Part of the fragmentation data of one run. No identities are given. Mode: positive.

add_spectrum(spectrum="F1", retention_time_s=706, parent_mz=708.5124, data=[(551.328,1000),(607.390,813),(495.264,662),(663.451,495),(552.332,361),(608.395,302),(496.268,218),(664.453,215),(439.200,114),(553.337,80),(609.399,74),(665.458,66),(497.273,59),(440.207,27),(551.215,26),(552.251,23),(708.508,16),(608.241,11)])

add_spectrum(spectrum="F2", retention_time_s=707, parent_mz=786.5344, data=[(124.088,1000),(184.074,410),(607.391,273),(551.326,213),(663.461,196),(495.272,98),(552.332,98),(664.455,89),(608.403,80),(122.099,79),(123.091,61),(496.272,43),(609.394,27),(663.381,26),(551.237,25),(185.076,24),(146.981,21),(553.339,19)])

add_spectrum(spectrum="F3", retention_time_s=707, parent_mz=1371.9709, data=[(708.517,1000),(709.518,599),(663.459,314),(710.523,141),(664.453,54),(607.388,47),(708.423,39)])

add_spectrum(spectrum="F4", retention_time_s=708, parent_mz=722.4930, data=[(607.393,1000),(685.440,893),(551.328,846),(663.449,616),(495.269,612),(608.397,512),(552.331,360),(664.460,254),(496.270,219),(639.494,130),(439.199,111),(665.464,110),(553.340,106),(609.403,102),(685.594,53),(640.507,50),(597.488,45),(607.279,41)])

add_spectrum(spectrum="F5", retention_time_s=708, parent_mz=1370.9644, data=[(708.514,1000),(709.513,455),(663.453,286),(664.459,148),(710.527,74),(665.440,53),(609.969,37),(708.305,37)])

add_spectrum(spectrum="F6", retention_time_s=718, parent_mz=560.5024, data=[(560.501,1000),(198.087,41)])

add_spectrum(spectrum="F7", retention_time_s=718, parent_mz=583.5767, data=[(264.270,1000),(265.275,260),(282.281,237),(252.270,109),(107.091,68),(89.120,59),(266.276,59),(502.446,50),(198.226,49)])

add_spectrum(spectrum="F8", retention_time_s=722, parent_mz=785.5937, data=[(184.074,1000),(560.491,176),(146.979,108),(561.514,61),(184.043,59),(185.080,55),(619.435,41)])

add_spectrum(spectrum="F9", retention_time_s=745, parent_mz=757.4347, data=[(184.072,1000),(641.505,154),(642.526,104),(164.902,29)])

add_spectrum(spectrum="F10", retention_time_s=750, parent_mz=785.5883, data=[(184.074,1000),(616.499,172),(615.509,118),(589.469,97),(785.594,65),(577.447,58),(617.507,55)])

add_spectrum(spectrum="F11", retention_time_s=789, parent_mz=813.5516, data=[(184.074,1000),(627.537,270),(341.305,149),(628.535,101),(207.996,91),(342.316,77),(185.077,46),(629.547,46),(203.184,45),(374.269,42),(185.126,41),(207.971,40),(91.053,39),(736.547,32),(121.101,31),(395.345,30),(627.448,29),(124.122,29)])

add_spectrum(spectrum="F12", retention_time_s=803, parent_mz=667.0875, data=[(622.029,1000),(623.034,159),(540.001,101),(558.007,48),(541.004,39),(618.233,24),(393.971,22),(98.032,19),(332.951,18),(443.743,17),(477.999,17),(436.954,17),(136.060,17),(184.072,17),(244.943,16)])

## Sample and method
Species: Mus musculus
MS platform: maXis
Sample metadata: material: gall bladder; background: antibiotic treated (ampicillin, vancomycin, neomycin, metronidazole); method: C18 reverse phase, ESI positive, maXis Impact HD; health: healthy; extract: methanol-water (7:3); treatment: gavage of phenylalanocholic, leucocholic and tyrosocholic acid mix
Data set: Antibiotic Mice All Tissue
Accession: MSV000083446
